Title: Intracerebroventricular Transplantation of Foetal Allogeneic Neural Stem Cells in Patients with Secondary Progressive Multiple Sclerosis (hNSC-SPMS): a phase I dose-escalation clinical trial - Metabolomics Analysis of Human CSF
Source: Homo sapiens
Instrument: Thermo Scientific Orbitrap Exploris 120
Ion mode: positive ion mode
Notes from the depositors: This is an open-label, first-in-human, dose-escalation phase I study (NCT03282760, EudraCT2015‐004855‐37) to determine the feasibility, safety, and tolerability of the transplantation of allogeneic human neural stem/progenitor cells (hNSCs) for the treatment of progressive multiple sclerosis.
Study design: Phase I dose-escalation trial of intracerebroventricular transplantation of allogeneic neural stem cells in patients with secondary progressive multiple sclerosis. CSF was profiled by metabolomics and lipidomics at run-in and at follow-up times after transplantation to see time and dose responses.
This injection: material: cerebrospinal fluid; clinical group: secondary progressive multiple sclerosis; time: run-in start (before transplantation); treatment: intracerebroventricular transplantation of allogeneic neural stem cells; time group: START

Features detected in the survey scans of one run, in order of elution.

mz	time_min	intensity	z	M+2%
154.5181	0.90	8.2e4	-	-
125.0711	0.90	7.8e4	-	-
157.0208	0.90	7.5e4	-	-
202.9875	0.90	5.8e4	-	-
149.0321	0.90	5.7e4	-	-
98.0346	0.90	4.9e4	-	-
99.0118	0.90	4.2e4	-	-
289.9805	0.91	4.5e5	-	-
236.9982	0.91	4.3e5	-	-
429.0253	0.91	2.3e5	-	-
219.9665	0.91	2.1e5	-	-
241.1547	0.91	2.1e5	-	-
205.0287	0.91	2.0e5	-	-
152.0473	0.91	1.9e5	-	-
290.9785	0.91	1.8e5	-	-
409.0196	0.91	1.8e5	-	-
275.0086	0.91	1.6e5	-	-
291.9761	0.91	1.6e5	-	-
291.9876	0.91	1.6e5	-	-
393.9831	0.91	1.4e5	-	-
307.0240	0.91	1.2e5	-	-
129.0526	0.91	1.2e5	-	-
341.3050	0.91	1.0e5	-	-
328.9834	0.91	9.2e4	-	-
201.9558	0.91	8.7e4	-	-
112.0395	0.91	8.3e4	-	-
261.1446	0.91	8.0e4	-	-
333.9821	0.91	6.9e4	-	-
272.0078	0.91	6.7e4	-	-
281.9224	0.91	6.7e4	-	-
291.9512	0.91	6.5e4	-	-
495.9314	0.91	5.6e4	-	-
261.0092	0.91	5.3e4	-	-
262.9977	0.91	5.3e4	-	-
476.3220	0.91	5.1e4	-	-
279.2318	0.91	4.6e4	-	-
286.9832	0.91	4.4e4	-	-
295.9743	0.91	4.2e4	-	-
172.0455	0.91	4.0e4	-	-
445.1202	0.91	5.9e5	-	-
250.0380	0.91	5.2e5	-	-
119.0857	0.91	4.7e5	1	-
127.0391	0.91	4.1e5	-	-
74.0600	0.91	3.9e5	-	-
140.9872	0.91	3.0e5	-	-
359.3157	0.91	3.0e5	1	-
391.1111	0.91	2.2e5	-	-
113.0347	0.91	2.0e5	-	-
178.0994	0.91	1.7e5	-	-
117.0548	0.91	1.2e5	-	-
245.0768	0.91	1.1e5	-	-
269.1384	0.91	9.4e4	-	-
169.9773	0.91	9.3e4	-	-
174.0342	0.91	8.3e4	-	-
136.0757	0.91	8.2e4	-	-
99.0443	0.91	8.1e4	-	-
240.9872	0.91	7.7e4	-	-
275.1238	0.91	7.5e4	-	-
537.1498	0.91	7.2e4	-	-
451.0073	0.91	5.8e4	-	-
202.0291	0.91	4.8e4	-	-
123.0554	0.91	4.6e4	-	-
107.0398	0.91	4.3e4	-	-
596.1380	0.91	3.9e4	-	-
84.0445	0.92	4.7e5	-	-
199.0842	0.92	4.1e5	-	-
96.0446	0.92	3.5e5	-	-
297.0825	0.92	3.4e5	-	-
165.0546	0.92	3.2e5	-	-
137.9876	0.92	1.5e5	-	-
298.0816	0.92	7.0e4	-	-
76.0393	0.92	5.8e4	-	-
171.1128	0.92	4.9e4	-	-
98.0602	0.92	4.8e4	-	-
87.0442	0.92	4.5e4	-	-
120.0657	0.92	4.0e4	-	-
272.0200	0.92	3.9e4	-	-
283.1904	0.92	3.8e4	-	-
121.0649	0.92	3.1e5	-	-
114.0551	0.92	1.9e5	-	-
162.0761	0.92	1.8e5	-	-
132.0657	0.92	1.7e5	-	-
297.2425	0.92	1.3e5	1	-
184.0580	0.92	1.2e5	-	-
353.2663	0.92	8.3e4	-	-
133.0496	0.92	6.2e4	-	-
629.1956	0.92	6.0e4	-	-
162.9674	0.92	4.9e4	-	-
225.0429	0.92	4.4e4	-	-
229.0319	0.92	3.9e4	-	-
223.0636	0.93	6.9e5	-	-
373.0981	0.93	3.2e5	-	-
154.0475	0.93	2.1e5	-	-
86.0601	0.93	7.8e4	-	-
281.2475	0.93	7.8e4	-	-
595.1374	0.93	6.3e4	-	-
106.5203	0.93	4.7e4	-	-
181.0529	0.93	2.9e5	1	-
448.2906	0.93	1.0e5	1	-
299.0618	0.93	9.6e4	-	-
88.0232	0.93	4.4e4	-	-
142.9665	0.94	1.2e5	-	-
170.9817	0.94	1.2e5	-	-
191.0550	0.94	5.0e4	-	-
186.0086	0.94	4.3e4	-	-
305.0980	0.94	2.5e5	1	-
99.0139	0.94	1.4e5	-	-
327.0799	0.94	1.3e5	1	-
102.5529	0.94	4.6e4	-	-
88.0043	0.94	4.4e4	-	-
333.2910	0.94	3.8e4	-	-
190.9875	0.94	2.2e5	-	-
148.0605	0.94	6.1e4	-	-
341.2687	0.95	7.6e4	-	-
214.0035	0.95	8.9e4	-	-
90.0085	0.95	7.5e4	-	-
389.1119	0.96	1.3e5	-	-
237.2213	0.96	7.0e4	-	-
464.1305	0.97	2.8e5	-	-
465.1271	0.97	1.9e5	1	-
99.0138	0.97	1.6e5	-	-
355.0699	0.97	1.2e5	-	-
373.1045	0.97	3.9e4	-	-
110.5218	0.98	4.6e4	-	-
120.0809	0.98	2.3e5	-	-
86.0966	0.99	5.2e5	-	-
99.0138	0.99	1.4e5	-	-
71.0290	0.99	5.8e4	-	-
155.0028	0.99	5.3e4	-	-
90.0083	1.00	8.5e4	-	-
303.2530	1.00	8.0e4	1	-
99.0137	1.02	1.6e5	-	-
361.2222	1.03	2.3e5	-	-
225.0604	1.03	8.6e4	-	-
262.0134	1.03	5.1e4	-	-
197.9848	1.03	4.2e4	-	-
244.9981	1.04	1.9e5	-	-
110.5218	1.04	7.7e4	-	-
100.5129	1.04	5.9e4	-	-
91.0060	1.05	2.1e5	-	-
391.0912	1.05	9.8e4	-	-
221.9821	1.05	9.0e4	-	-
203.9716	1.06	1.0e5	-	-
369.3516	1.06	6.9e4	-	-
374.0976	1.06	5.4e4	-	-
168.0631	1.06	5.1e4	-	-
556.1726	1.06	4.5e4	-	-
214.9876	1.06	4.1e4	-	-
284.2665	1.06	4.1e4	-	-
99.0138	1.06	2.2e5	-	-
173.0784	1.06	4.6e4	-	-
112.5279	1.07	9.6e4	-	-
90.0085	1.07	1.0e5	-	-
129.0660	1.07	8.0e4	-	-
153.0659	1.07	7.7e4	-	-
131.9037	1.07	4.5e4	-	-
256.2352	1.07	3.8e4	-	-
282.2791	1.07	5.8e4	-	-
112.5194	1.08	4.4e4	-	-
218.1387	1.08	4.1e4	-	-
110.5219	1.08	9.3e4	-	-
467.8014	1.09	6.3e4	-	-
83.5359	1.10	9.5e4	-	-
99.0138	1.11	2.1e5	-	-
149.0449	1.11	1.0e5	-	-
230.9848	1.11	7.1e4	-	-
207.9722	1.11	6.7e4	-	-
554.1762	1.12	1.7e5	-	-
209.9641	1.12	1.2e5	-	-
250.9907	1.12	9.0e4	-	-
250.0506	1.12	4.7e4	-	-
95.0440	1.12	3.8e4	-	-
217.9566	1.12	3.0e5	-	-
204.9852	1.12	1.4e5	-	-
204.0267	1.12	1.0e5	-	-
194.0424	1.12	6.3e4	-	-
235.9672	1.12	4.0e4	-	-
100.0113	1.13	6.5e5	-	-
189.9617	1.13	1.0e5	-	-
233.9799	1.13	6.0e4	-	-
113.5281	1.13	4.7e4	-	-
222.9958	1.13	4.6e4	-	-
99.0139	1.13	1.8e5	-	-
110.5219	1.13	7.1e4	-	-
329.1596	1.14	5.2e5	-	-
167.0554	1.14	1.8e5	-	-
230.9883	1.14	5.6e4	-	-
176.0318	1.14	4.9e4	-	-
234.9769	1.14	3.9e4	-	-
111.0393	1.14	3.8e4	-	-
70.0125	1.15	1.7e5	-	-
91.0276	1.15	6.1e4	-	-
116.0528	1.15	2.0e5	-	-
480.1573	1.16	7.2e4	1	-
81.5206	1.16	3.7e5	-	-
555.1763	1.17	7.0e4	-	-
155.0028	1.19	7.6e4	-	-
99.0138	1.20	1.7e5	-	-
110.5218	1.21	8.0e4	-	-
119.5280	1.21	8.8e4	-	-
